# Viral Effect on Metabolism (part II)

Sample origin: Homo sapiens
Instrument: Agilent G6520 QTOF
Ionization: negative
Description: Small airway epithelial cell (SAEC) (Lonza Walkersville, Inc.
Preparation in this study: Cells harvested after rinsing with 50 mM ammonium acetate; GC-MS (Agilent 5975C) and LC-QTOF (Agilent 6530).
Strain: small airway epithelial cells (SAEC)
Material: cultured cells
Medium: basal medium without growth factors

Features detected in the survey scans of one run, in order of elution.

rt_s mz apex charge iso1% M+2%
386 267.224 1.6e3 - - -
387 430.981 2.2e3 - - -
388 978.576 3.6e3 - - -
388 809.512 2.6e3 - - -
388 791.551 2.2e3 - - -
390 275.100 2.0e3 - - -
390 230.041 1.7e3 - - -
391 956.593 3.5e3 1 53 22
391 295.179 3.3e3 - - -
391 322.212 1.7e3 - - -
392 373.058 4.6e3 - - -
392 976.561 3.0e3 1 56 -
392 435.122 2.9e3 - - -
393 348.119 2.5e3 - - -
393 129.088 2.5e3 - - -
393 547.149 2.5e3 - - -
393 331.078 1.9e3 - - -
393 319.169 1.8e3 - - -
393 359.129 1.6e3 - - -
394 519.118 3.9e3 - - -
394 954.579 2.9e3 1 60 -
394 979.580 2.1e3 - - -
394 291.115 1.9e3 - - -
395 115.075 3.0e3 - - -
395 341.007 2.9e3 - - -
395 449.128 1.7e3 - - -
396 433.198 2.9e3 - - -
396 319.028 2.8e3 - - -
396 665.188 2.7e3 - - -
397 539.122 3.8e3 - - -
397 547.143 2.9e3 - - -
397 279.131 1.7e3 - - -
398 497.136 5.0e3 - - -
399 351.072 4.9e3 - - -
399 817.265 4.2e3 1 37 -
399 707.173 2.0e3 - - -
399 330.106 1.9e3 - - -
400 928.562 3.3e3 - - -
400 746.530 2.9e3 1 50 -
400 307.161 1.9e3 - - -
400 274.053 1.8e3 - - -
400 1007.299 1.7e3 - - -
401 541.107 3.0e3 - - -
401 509.206 2.8e3 - - -
401 455.181 2.1e3 - - -
401 709.158 1.8e3 - - -
401 985.315 1.7e3 - - -
402 384.143 3.2e3 - - -
402 561.105 1.8e3 - - -
402 504.221 1.6e3 - - -
403 839.246 3.1e3 - - -
403 287.100 3.1e3 - - -
403 951.547 2.2e3 - - -
403 291.120 2.1e3 - - -
404 672.199 2.4e3 - - -
404 331.061 2.1e3 - - -
404 687.170 2.0e3 - - -
404 265.022 2.0e3 - - -
404 763.521 1.7e3 - - -
406 251.075 1.7e3 - - -
407 950.544 3.9e3 - - -
407 929.563 2.0e3 - - -
407 563.099 1.8e3 - - -
407 411.082 1.7e3 - - -
409 330.111 2.3e3 - - -
410 165.030 1.8e3 - - -
410 279.127 1.7e3 - - -
411 718.501 2.7e3 - - -
412 365.262 1.8e3 - - -
412 324.077 1.6e3 - - -
413 222.034 2.3e3 - - -
413 391.084 1.7e3 - - -
414 348.119 2.7e3 - - -
414 339.196 1.9e3 - - -
414 262.070 1.9e3 - - -
415 780.476 3.0e3 1 54 -
415 275.104 2.2e3 - - -
415 229.048 2.0e3 - - -
415 359.074 1.9e3 - - -
415 242.174 1.7e3 - - -
416 156.028 4.1e3 - - -
416 267.082 3.0e3 - - -
417 269.242 2.2e3 - - -
417 124.008 1.9e3 - - -
417 243.075 1.6e3 - - -
418 733.484 5.1e3 - - -
418 288.983 2.1e3 - - -
419 401.096 3.3e3 - - -
419 295.176 2.5e3 - - -
419 755.459 1.7e3 - - -
421 344.986 2.4e3 - - -
422 74.026 3.5e3 - - -
422 264.057 3.4e3 - - -
422 415.112 2.4e3 - - -
422 754.458 2.3e3 - - -
422 262.073 2.2e3 - - -
422 291.110 1.9e3 - - -
422 305.030 1.7e3 - - -
423 330.114 2.4e3 - - -
423 734.488 1.9e3 - - -
